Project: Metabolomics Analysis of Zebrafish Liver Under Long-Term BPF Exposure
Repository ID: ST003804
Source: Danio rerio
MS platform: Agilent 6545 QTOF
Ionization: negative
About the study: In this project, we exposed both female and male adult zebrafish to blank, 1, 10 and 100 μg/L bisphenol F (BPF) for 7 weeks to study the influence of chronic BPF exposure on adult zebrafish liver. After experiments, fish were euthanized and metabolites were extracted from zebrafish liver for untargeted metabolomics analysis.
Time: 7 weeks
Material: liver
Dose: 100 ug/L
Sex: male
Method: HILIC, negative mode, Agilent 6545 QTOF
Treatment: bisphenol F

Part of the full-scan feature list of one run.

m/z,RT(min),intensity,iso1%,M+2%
154.0,3.61,1.3e3,-,-
153.0,3.61,1.3e3,-,-
173.0,3.74,1.1e3,-,-
157.1,3.74,4.5e2,-,-
149.0,3.76,5.4e2,-,-
91.0,3.78,5.0e3,-,-
344.0,3.79,1.4e3,-,-
143.1,3.81,4.6e2,-,-
99.0,3.84,1.6e3,-,-
227.0,3.84,1.6e3,-,-
111.0,3.84,5.7e2,-,-
229.0,3.84,5.4e2,-,-
71.0,3.84,4.3e2,-,-
164.1,3.88,2.4e3,15,-
173.0,3.89,1.5e3,-,-
254.0,3.89,6.7e2,-,-
85.0,3.89,5.2e2,-,-
129.0,3.91,2.0e3,-,-
162.1,4.02,1.1e3,-,-
169.1,4.02,1.0e3,-,-
353.2,4.02,6.2e2,-,-
707.3,4.02,5.8e2,-,-
178.1,4.04,7.0e3,7,-
116.1,4.04,2.9e3,-,-
384.2,4.07,1.1e3,-,-
267.1,4.11,1.4e4,10,-
535.2,4.11,4.9e2,-,-
135.0,4.12,9.4e3,5,-
130.1,4.12,7.8e3,6,-
470.2,4.14,7.3e2,-,-
160.1,4.16,1.8e3,-,-
158.1,4.16,1.7e3,-,-
264.1,4.16,9.4e2,-,-
204.1,4.16,7.6e2,-,-
144.1,4.17,1.2e3,-,-
202.1,4.17,1.2e3,-,-
188.1,4.21,4.3e2,-,-
320.1,4.26,1.5e3,-,-
317.0,4.31,1.1e3,-,-
179.5,4.31,6.0e2,-,-
346.1,4.34,1.1e3,-,-
179.0,4.39,3.5e3,-,-
91.0,4.42,2.3e3,-,-
299.0,4.42,2.3e3,14,16
151.0,4.44,2.0e3,-,-
343.1,4.44,1.8e3,31,-
277.0,4.44,1.2e3,-,-
125.0,4.47,5.3e4,2,3
128.0,4.47,1.4e4,5,-
196.1,4.47,1.4e3,-,-
315.0,4.49,1.2e3,-,-
80.0,4.49,1.2e3,-,-
146.0,4.51,3.6e3,-,-
144.0,4.51,7.8e2,-,-
189.0,4.52,8.2e3,7,-
179.1,4.52,7.4e3,6,7
187.1,4.52,1.1e3,-,-
138.0,4.52,7.8e2,-,-
283.3,4.54,6.4e2,-,-
306.1,4.54,5.3e2,-,-
159.1,4.54,4.4e2,-,-
150.0,4.56,2.7e3,-,-
187.0,4.56,2.3e3,-,-
148.0,4.57,1.5e3,-,-
270.9,4.60,2.6e3,-,-
140.9,4.60,1.1e3,-,-
142.9,4.60,9.4e2,-,-
80.9,4.62,8.5e3,-,-
78.9,4.62,7.4e3,-,-
252.9,4.62,2.6e3,-,-
254.9,4.62,2.5e3,13,-
272.9,4.62,2.3e3,-,-
203.1,4.62,1.4e3,-,-
91.0,4.65,4.2e3,6,-
211.0,4.70,4.7e3,-,-
171.0,4.70,1.1e3,-,-
171.0,4.70,6.1e2,-,-
153.0,4.70,5.8e2,-,-
173.0,4.72,2.0e3,-,-
202.1,4.72,7.5e2,-,-
116.9,4.72,7.5e2,-,-
171.1,4.75,2.1e3,-,-
105.0,4.75,5.0e2,-,-
346.9,4.79,6.4e2,-,-
208.9,4.82,5.0e3,10,-
173.1,4.82,2.2e3,-,-
246.1,4.82,9.1e2,-,-
286.9,4.82,6.7e2,-,-
330.9,4.82,6.0e2,-,-
147.0,4.82,4.7e2,-,-
97.0,4.84,1.6e4,-,-
227.0,4.84,5.8e3,7,-
229.0,4.84,2.1e3,-,-
132.0,4.84,1.4e3,-,-
134.9,4.84,1.0e3,-,-
212.1,4.84,9.8e2,-,-
175.1,4.84,9.0e2,-,-
132.9,4.84,8.4e2,-,-
115.0,4.84,6.8e2,-,-
131.0,4.84,6.1e2,-,-
